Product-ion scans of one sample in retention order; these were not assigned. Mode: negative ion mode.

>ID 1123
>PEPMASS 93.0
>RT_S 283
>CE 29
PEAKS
92.0 / 39 | 92.8 / 1000

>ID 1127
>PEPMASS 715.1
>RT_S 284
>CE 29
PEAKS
306.7 / 20 | 366.7 / 30 | 671.1 / 1000 | 671.9 / 29 | 696.4 / 10

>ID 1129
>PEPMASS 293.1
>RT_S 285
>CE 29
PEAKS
221.2 / 344 | 236.1 / 1000

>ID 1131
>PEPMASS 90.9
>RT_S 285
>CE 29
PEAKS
89.8 / 98 | 90.8 / 1000

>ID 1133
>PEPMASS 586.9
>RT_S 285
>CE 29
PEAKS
221.1 / 219 | 236.1 / 423 | 293.1 / 1000 | 556.8 / 11

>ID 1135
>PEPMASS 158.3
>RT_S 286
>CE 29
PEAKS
112.9 / 7 | 114.8 / 49 | 138.9 / 8 | 158.0 / 1000

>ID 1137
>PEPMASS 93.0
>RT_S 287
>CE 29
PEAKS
92.7 / 1000

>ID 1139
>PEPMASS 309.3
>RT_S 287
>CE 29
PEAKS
165.0 / 18 | 171.0 / 39 | 193.1 / 17 | 201.2 / 21 | 209.0 / 65
219.1 / 34 | 227.0 / 89 | 228.1 / 10 | 247.3 / 33 | 265.0 / 17
273.2 / 36 | 291.2 / 1000 | 292.3 / 157

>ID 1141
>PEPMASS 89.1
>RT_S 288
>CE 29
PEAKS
88.7 / 1000

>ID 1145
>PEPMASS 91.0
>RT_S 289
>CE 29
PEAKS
59.9 / 4 | 70.9 / 1 | 72.9 / 1 | 90.7 / 1000

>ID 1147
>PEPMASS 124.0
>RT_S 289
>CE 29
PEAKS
61.8 / 1000 | 79.5 / 689 | 90.9 / 171 | 91.9 / 57 | 93.0 / 91
96.9 / 23 | 103.8 / 128 | 104.9 / 206 | 105.9 / 30 | 109.0 / 15
123.8 / 867

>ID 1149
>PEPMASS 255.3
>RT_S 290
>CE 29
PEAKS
78.6 / 32 | 96.8 / 18 | 106.7 / 25 | 113.9 / 70 | 114.8 / 15
123.2 / 32 | 125.1 / 52 | 125.8 / 23 | 140.6 / 16 | 142.0 / 20
143.1 / 53 | 150.0 / 27 | 158.0 / 200 | 167.2 / 18 | 176.8 / 35
179.3 / 25 | 182.9 / 21 | 183.7 / 37 | 185.7 / 28 | 187.9 / 20
193.0 / 68 | 197.0 / 57 | 206.9 / 18 | 209.3 / 26 | 211.2 / 416
212.1 / 16 | 221.9 / 28 | 222.6 / 39 | 224.2 / 20 | 224.9 / 49
227.1 / 25 | 235.7 / 61 | 237.1 / 620 | 238.3 / 81 | 241.0 / 41
255.3 / 1000

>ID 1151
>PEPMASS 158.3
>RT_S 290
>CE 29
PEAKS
111.9 / 10 | 112.9 / 6 | 114.7 / 49 | 139.0 / 5 | 158.0 / 1000

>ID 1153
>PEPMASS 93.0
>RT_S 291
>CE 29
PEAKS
72.9 / 2 | 92.8 / 1000

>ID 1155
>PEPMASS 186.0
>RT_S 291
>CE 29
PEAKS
71.8 / 60 | 88.9 / 99 | 89.8 / 80 | 90.9 / 194 | 91.8 / 203
92.9 / 212 | 93.7 / 62 | 103.0 / 64 | 103.9 / 42 | 109.9 / 45
110.8 / 56 | 114.7 / 49 | 115.9 / 115 | 116.8 / 66 | 121.9 / 128
122.9 / 282 | 123.9 / 392 | 125.0 / 229 | 135.1 / 93 | 136.0 / 36
140.8 / 190 | 141.8 / 37 | 146.0 / 118 | 147.1 / 456 | 148.0 / 361
149.0 / 86 | 153.9 / 67 | 154.9 / 85 | 156.0 / 48 | 164.8 / 47
165.9 / 344 | 166.9 / 1000 | 168.0 / 599 | 169.1 / 57 | 171.1 / 40
186.2 / 67

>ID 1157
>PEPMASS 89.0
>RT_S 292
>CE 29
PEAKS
75.1 / 1 | 88.7 / 1000

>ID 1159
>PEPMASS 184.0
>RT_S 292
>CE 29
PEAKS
68.7 / 131 | 88.8 / 835 | 90.0 / 66 | 91.0 / 199 | 91.8 / 104
92.7 / 135 | 109.9 / 96 | 110.8 / 64 | 115.0 / 145 | 115.9 / 69
119.9 / 133 | 120.9 / 159 | 121.9 / 91 | 122.9 / 210 | 123.9 / 161
131.7 / 63 | 132.9 / 140 | 133.9 / 87 | 137.1 / 66 | 138.9 / 462
140.1 / 201 | 141.0 / 283 | 144.9 / 178 | 146.0 / 310 | 147.0 / 389
150.8 / 73 | 152.8 / 75 | 154.0 / 172 | 155.0 / 167 | 156.0 / 66
163.7 / 109 | 164.7 / 826 | 165.8 / 1000 | 166.9 / 62 | 171.0 / 215
184.3 / 125

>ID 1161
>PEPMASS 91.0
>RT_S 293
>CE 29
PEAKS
72.0 / 1 | 90.7 / 1000

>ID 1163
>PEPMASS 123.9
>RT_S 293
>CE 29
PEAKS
59.8 / 53 | 61.7 / 1000 | 65.0 / 12 | 79.1 / 256 | 79.8 / 455
90.7 / 108 | 91.8 / 47 | 93.0 / 20 | 96.8 / 31 | 103.7 / 44
105.0 / 141 | 107.9 / 14 | 120.9 / 21 | 123.9 / 655

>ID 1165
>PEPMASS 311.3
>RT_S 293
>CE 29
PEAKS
171.0 / 15 | 172.1 / 17 | 211.1 / 106 | 292.2 / 43 | 293.3 / 1000
294.4 / 76

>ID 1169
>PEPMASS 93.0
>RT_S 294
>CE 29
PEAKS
92.1 / 54 | 92.9 / 1000

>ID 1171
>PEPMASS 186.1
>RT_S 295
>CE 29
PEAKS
71.8 / 38 | 87.8 / 61 | 89.0 / 109 | 89.9 / 91 | 90.9 / 201
91.9 / 313 | 92.9 / 227 | 103.9 / 69 | 110.8 / 85 | 111.8 / 51
115.1 / 98 | 116.0 / 181 | 117.0 / 110 | 117.8 / 39 | 121.8 / 223
122.8 / 173 | 123.9 / 584 | 124.9 / 268 | 128.2 / 50 | 134.8 / 81
136.0 / 37 | 141.0 / 224 | 141.9 / 91 | 145.9 / 184 | 146.9 / 442
148.0 / 534 | 149.0 / 120 | 153.9 / 49 | 154.9 / 92 | 165.1 / 59
165.9 / 336 | 166.9 / 1000 | 168.0 / 599 | 169.0 / 45 | 171.2 / 58
186.1 / 154

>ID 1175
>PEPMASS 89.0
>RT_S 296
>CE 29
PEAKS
87.9 / 108 | 88.8 / 1000

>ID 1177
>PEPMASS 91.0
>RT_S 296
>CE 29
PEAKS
72.9 / 3 | 90.8 / 1000

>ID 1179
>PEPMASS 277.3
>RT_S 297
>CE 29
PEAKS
205.1 / 501 | 206.1 / 84 | 221.1 / 98 | 222.2 / 11 | 233.1 / 1000
234.3 / 194

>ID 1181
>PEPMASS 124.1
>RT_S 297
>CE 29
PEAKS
59.9 / 27 | 61.1 / 42 | 61.7 / 1000 | 68.8 / 58 | 79.6 / 754
80.9 / 27 | 90.8 / 217 | 92.0 / 43 | 93.1 / 26 | 103.7 / 58
104.9 / 170 | 105.6 / 47 | 123.8 / 697

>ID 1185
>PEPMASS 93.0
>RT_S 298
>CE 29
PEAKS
58.9 / 1 | 73.9 / 3 | 92.7 / 1000

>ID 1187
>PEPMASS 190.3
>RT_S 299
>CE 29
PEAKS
189.4 / 174 | 190.1 / 1000

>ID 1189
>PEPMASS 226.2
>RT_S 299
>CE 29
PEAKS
178.9 / 28 | 180.0 / 12 | 181.0 / 108 | 182.1 / 14 | 198.1 / 300
199.2 / 41 | 208.2 / 1000 | 209.1 / 918 | 210.2 / 106

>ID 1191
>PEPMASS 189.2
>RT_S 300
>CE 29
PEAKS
144.9 / 10 | 162.8 / 9 | 169.2 / 6 | 170.1 / 23 | 189.1 / 1000

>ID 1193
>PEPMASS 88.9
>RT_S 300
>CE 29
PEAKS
58.9 / 2 | 70.9 / 3 | 88.7 / 1000

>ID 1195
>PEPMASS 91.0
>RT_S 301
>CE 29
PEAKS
89.0 / 8 | 90.8 / 1000

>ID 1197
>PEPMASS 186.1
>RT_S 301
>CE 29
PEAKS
73.9 / 23 | 89.2 / 121 | 90.2 / 56 | 90.9 / 111 | 91.9 / 200
92.8 / 211 | 93.9 / 36 | 96.9 / 32 | 103.8 / 30 | 109.7 / 57
111.0 / 33 | 111.6 / 37 | 114.0 / 23 | 115.9 / 165 | 116.7 / 135
121.8 / 160 | 122.9 / 126 | 123.8 / 391 | 125.0 / 228 | 126.0 / 36
127.8 / 25 | 134.8 / 46 | 136.0 / 105 | 140.9 / 179 | 141.9 / 34
145.9 / 153 | 147.0 / 513 | 148.1 / 416 | 149.0 / 71 | 152.8 / 95
154.9 / 87 | 165.9 / 287 | 166.8 / 1000 | 167.9 / 581 | 168.9 / 54
186.1 / 100

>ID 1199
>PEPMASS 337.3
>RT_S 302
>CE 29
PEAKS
104.9 / 51 | 110.9 / 14 | 123.0 / 450 | 125.0 / 208 | 137.0 / 34
140.8 / 1000 | 194.9 / 160 | 217.2 / 32 | 275.1 / 23 | 301.3 / 20
319.1 / 318

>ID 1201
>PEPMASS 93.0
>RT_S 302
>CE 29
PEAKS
61.9 / 1 | 92.7 / 1000

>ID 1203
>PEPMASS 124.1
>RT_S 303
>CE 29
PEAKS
60.0 / 47 | 61.7 / 1000 | 79.0 / 272 | 79.7 / 803 | 80.9 / 11
90.7 / 309 | 91.8 / 110 | 92.8 / 52 | 96.9 / 90 | 103.8 / 55
104.8 / 284 | 109.0 / 14 | 123.7 / 973

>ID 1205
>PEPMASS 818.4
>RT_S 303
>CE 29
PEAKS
671.6 / 352 | 681.7 / 15 | 697.5 / 884 | 698.6 / 167 | 741.5 / 87
742.7 / 18 | 756.6 / 1000 | 785.4 / 22 | 786.5 / 16

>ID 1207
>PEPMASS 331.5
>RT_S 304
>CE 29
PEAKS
287.4 / 10 | 313.3 / 1000 | 314.3 / 279 | 331.3 / 285

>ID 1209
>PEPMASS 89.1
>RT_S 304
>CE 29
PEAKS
74.9 / 1 | 88.7 / 1000

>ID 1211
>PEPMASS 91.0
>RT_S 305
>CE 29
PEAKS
89.9 / 115 | 90.9 / 1000

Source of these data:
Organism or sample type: Nicotiana tabacum
Method: LC-MS negative ion mode, Thermo LTQ
Material: leaf
Strain: White Burley
Title: M-CMV infected Nicotiana tabacum
